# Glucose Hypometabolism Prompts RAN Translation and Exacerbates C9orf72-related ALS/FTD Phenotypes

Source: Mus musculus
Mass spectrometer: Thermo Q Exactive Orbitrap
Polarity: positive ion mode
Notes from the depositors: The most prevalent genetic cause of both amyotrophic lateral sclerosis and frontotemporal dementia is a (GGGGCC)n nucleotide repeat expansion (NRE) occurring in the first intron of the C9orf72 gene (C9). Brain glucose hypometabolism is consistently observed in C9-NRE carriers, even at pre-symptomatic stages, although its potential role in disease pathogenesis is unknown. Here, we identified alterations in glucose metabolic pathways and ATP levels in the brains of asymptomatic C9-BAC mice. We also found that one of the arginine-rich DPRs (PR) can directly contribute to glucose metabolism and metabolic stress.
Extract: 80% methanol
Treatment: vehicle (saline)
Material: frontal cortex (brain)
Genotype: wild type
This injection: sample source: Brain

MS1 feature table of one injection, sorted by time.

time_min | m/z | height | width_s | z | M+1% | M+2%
11.54 | 438.052 | 1.3e5 | 4 | - | - | -
11.54 | 146.081 | 8.4e4 | 368 | - | - | -
11.54 | 115.063 | 8.1e4 | 11 | - | - | -
11.54 | 188.055 | 7.6e4 | 7 | - | - | -
11.54 | 442.183 | 6.4e4 | 12 | - | - | -
11.54 | 142.049 | 6.2e4 | 21 | - | - | -
11.54 | 139.086 | 5.8e4 | 9 | - | - | -
11.54 | 97.076 | 5.3e4 | 380 | - | - | -
11.56 | 219.097 | 3.1e5 | 19 | - | - | -
11.56 | 289.078 | 2.3e5 | 8 | - | - | -
11.56 | 184.081 | 1.6e5 | 10 | - | - | -
11.56 | 262.139 | 1.4e5 | 13 | - | - | -
11.56 | 199.180 | 8.7e4 | 200 | - | - | -
11.56 | 165.050 | 8.4e4 | 54 | - | - | -
11.56 | 227.113 | 8.1e4 | 12 | - | - | -
11.56 | 213.093 | 7.6e4 | 41 | - | - | -
11.56 | 162.112 | 7.6e4 | 30 | - | - | -
11.56 | 154.026 | 7.2e4 | 6 | - | - | -
11.56 | 173.128 | 6.3e4 | 15 | - | - | -
11.56 | 235.079 | 6.3e4 | 8 | - | - | -
11.56 | 178.070 | 6.1e4 | 8 | - | - | -
11.56 | 176.102 | 5.4e4 | 31 | - | - | -
11.56 | 390.081 | 5.3e4 | 10 | - | - | -
11.56 | 392.286 | 4.6e4 | 17 | - | - | -
11.56 | 213.086 | 4.0e4 | 14 | - | - | -
11.58 | 310.112 | 5.1e5 | 27 | 1 | 14 | -
11.58 | 470.142 | 3.7e5 | 19 | 1 | 23 | -
11.58 | 142.020 | 3.5e5 | 5 | - | - | -
11.58 | 249.107 | 2.5e5 | 11 | - | - | -
11.58 | 276.154 | 2.4e5 | 11 | - | - | -
11.58 | 557.088 | 1.9e5 | 8 | - | - | -
11.58 | 247.139 | 1.8e5 | 9 | - | - | -
11.58 | 337.123 | 1.4e5 | 7 | - | - | -
11.58 | 698.106 | 1.2e5 | 6 | - | - | -
11.58 | 323.107 | 9.8e4 | 10 | - | - | -
11.58 | 158.080 | 8.4e4 | 24 | - | - | -
11.58 | 292.101 | 8.1e4 | 24 | - | - | -
11.58 | 137.065 | 8.0e4 | 155 | - | - | -
11.58 | 520.180 | 7.8e4 | 14 | - | - | -
11.58 | 281.105 | 6.5e4 | 33 | - | - | -
11.58 | 193.143 | 5.5e4 | 25 | - | - | -
11.58 | 146.165 | 5.4e4 | 15 | - | - | -
11.58 | 128.081 | 5.1e4 | 17 | - | - | -
11.58 | 285.068 | 4.9e4 | 5 | - | - | -
11.58 | 206.077 | 4.8e4 | 26 | - | - | -
11.58 | 336.138 | 4.3e4 | 11 | - | - | -
11.58 | 288.064 | 4.3e4 | 18 | - | - | -
11.60 | 449.108 | 1.8e5 | 13 | - | - | -
11.60 | 167.081 | 8.5e4 | 22 | - | - | -
11.60 | 142.014 | 6.0e4 | 8 | - | - | -
11.60 | 258.144 | 5.9e4 | 8 | - | - | -
11.60 | 120.966 | 5.7e4 | 13 | - | - | -
11.60 | 587.062 | 4.8e4 | 10 | - | - | -
11.60 | 131.117 | 4.7e4 | 12 | - | - | -
11.62 | 559.156 | 5.3e5 | 13 | 1 | 20 | -
11.62 | 183.052 | 2.9e5 | 12 | - | - | -
11.62 | 706.100 | 2.5e5 | 7 | - | - | -
11.62 | 250.050 | 2.1e5 | 12 | - | - | -
11.62 | 343.011 | 2.1e5 | 11 | - | - | -
11.62 | 228.026 | 2.0e5 | 8 | - | - | -
11.62 | 325.091 | 1.8e5 | 10 | - | - | -
11.62 | 508.169 | 1.8e5 | 12 | - | - | -
11.62 | 331.088 | 1.6e5 | 8 | - | - | -
11.62 | 263.086 | 1.2e5 | 13 | - | - | -
11.62 | 249.143 | 9.4e4 | 8 | - | - | -
11.62 | 215.093 | 6.4e4 | 16 | - | - | -
11.62 | 395.159 | 6.3e4 | 10 | - | - | -
11.62 | 261.193 | 5.3e4 | 14 | - | - | -
11.62 | 127.050 | 4.7e4 | 17 | - | - | -
11.62 | 228.231 | 4.6e4 | 359 | - | - | -
11.62 | 120.101 | 4.6e4 | 34 | - | - | -
11.62 | 236.072 | 4.0e4 | 8 | - | - | -
11.64 | 205.034 | 4.9e5 | 14 | - | - | -
11.64 | 565.081 | 4.7e5 | 8 | - | - | -
11.64 | 305.026 | 3.3e5 | 14 | - | - | -
11.64 | 143.023 | 2.5e5 | 11 | - | - | -
11.64 | 562.093 | 1.5e5 | 11 | - | - | -
11.64 | 847.117 | 1.1e5 | 6 | - | - | -
11.64 | 170.096 | 8.6e4 | 48 | - | - | -
11.64 | 157.073 | 7.8e4 | 19 | - | - | -
11.64 | 179.981 | 7.3e4 | 12 | - | - | -
11.64 | 155.081 | 7.2e4 | 360 | - | - | -
11.64 | 466.019 | 7.1e4 | 10 | - | - | -
11.64 | 377.176 | 6.8e4 | 7 | - | - | -
11.64 | 89.071 | 5.8e4 | 24 | - | - | -
11.64 | 184.060 | 4.9e4 | 18 | - | - | -
11.64 | 315.157 | 4.8e4 | 11 | - | - | -
11.64 | 125.107 | 4.6e4 | 323 | - | - | -
11.64 | 145.985 | 4.5e4 | 20 | - | - | -
11.64 | 241.048 | 4.0e4 | 18 | - | - | -
11.64 | 184.096 | 3.9e4 | 24 | - | - | -
11.66 | 290.144 | 2.0e5 | 8 | - | - | -
11.66 | 380.122 | 1.7e5 | 11 | - | - | -
11.66 | 335.134 | 1.7e5 | 11 | - | - | -
11.66 | 443.081 | 1.5e5 | 12 | - | - | -
11.66 | 304.160 | 1.2e5 | 8 | - | - | -
11.66 | 446.044 | 1.0e5 | 11 | - | - | -
11.66 | 319.123 | 6.7e4 | 34 | - | - | -
11.66 | 259.128 | 5.6e4 | 7 | - | - | -
11.66 | 590.126 | 5.5e4 | 10 | - | - | -
